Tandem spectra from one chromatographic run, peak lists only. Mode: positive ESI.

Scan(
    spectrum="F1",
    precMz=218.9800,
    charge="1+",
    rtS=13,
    peaks=[(84.081,21),(84.960,41),(134.998,30),(162.994,30),(172.978,28),(190.989,224),(191.990,27),(200.973,153),(201.974,25),(218.983,1000)]
)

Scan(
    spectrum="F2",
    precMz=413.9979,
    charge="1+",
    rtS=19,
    peaks=[(163.979,319),(164.008,52),(181.979,358),(196.953,52),(199.989,227),(282.053,41),(288.983,855),(289.012,66),(306.993,1000),(413.999,57)]
)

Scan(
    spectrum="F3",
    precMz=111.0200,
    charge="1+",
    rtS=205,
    peaks=[(55.935,90),(69.934,302),(70.942,294),(70.958,878),(87.004,179),(88.004,1000),(88.952,126),(88.968,333),(89.002,199),(97.010,464)]
)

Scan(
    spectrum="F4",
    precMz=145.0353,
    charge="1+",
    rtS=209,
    peaks=[(62.929,83),(84.960,115),(97.008,83),(103.955,41),(104.009,42),(120.965,55),(121.966,353),(122.019,1000)]
)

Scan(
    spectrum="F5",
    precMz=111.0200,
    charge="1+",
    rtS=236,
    peaks=[(55.935,122),(69.934,295),(70.942,258),(70.958,881),(87.004,268),(88.004,1000),(88.952,101),(88.968,301),(89.002,193),(97.010,536)]
)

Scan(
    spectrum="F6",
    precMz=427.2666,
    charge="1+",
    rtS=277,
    peaks=[(91.941,16),(113.137,16),(205.083,18),(427.266,1000)]
)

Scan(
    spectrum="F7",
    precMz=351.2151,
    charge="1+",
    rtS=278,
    peaks=[(67.055,81),(71.086,98),(79.054,75),(81.070,184),(95.086,79),(105.069,92),(107.086,88),(119.086,81),(277.216,81),(351.214,1000)]
)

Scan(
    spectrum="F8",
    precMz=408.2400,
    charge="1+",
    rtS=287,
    peaks=[(132.889,76),(168.162,80),(170.838,92),(254.317,86),(408.245,1000)]
)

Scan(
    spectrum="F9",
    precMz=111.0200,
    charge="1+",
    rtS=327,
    peaks=[(70.942,230),(70.958,262),(77.999,162),(87.004,1000),(88.004,868),(88.952,77),(88.968,87),(89.002,122),(96.009,84),(97.009,380)]
)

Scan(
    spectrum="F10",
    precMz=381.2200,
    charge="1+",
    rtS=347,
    peaks=[(83.968,259),(119.026,226),(207.099,484),(209.115,1000),(291.961,248),(293.138,313),(307.152,282),(329.921,260),(335.763,286)]
)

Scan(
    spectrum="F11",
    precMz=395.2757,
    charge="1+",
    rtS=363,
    peaks=[(95.116,40),(111.841,40),(242.777,38),(395.276,1000)]
)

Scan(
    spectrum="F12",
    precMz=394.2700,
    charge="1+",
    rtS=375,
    peaks=[(96.050,933),(118.132,1000),(128.011,932)]
)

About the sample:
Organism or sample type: Mus musculus
Acquired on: Q Exactive
Extract: methanol-water (1:1)
Material: uterus
Method: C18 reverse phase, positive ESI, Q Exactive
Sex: female
Study: ABX 3D Mouse Plates 17-21
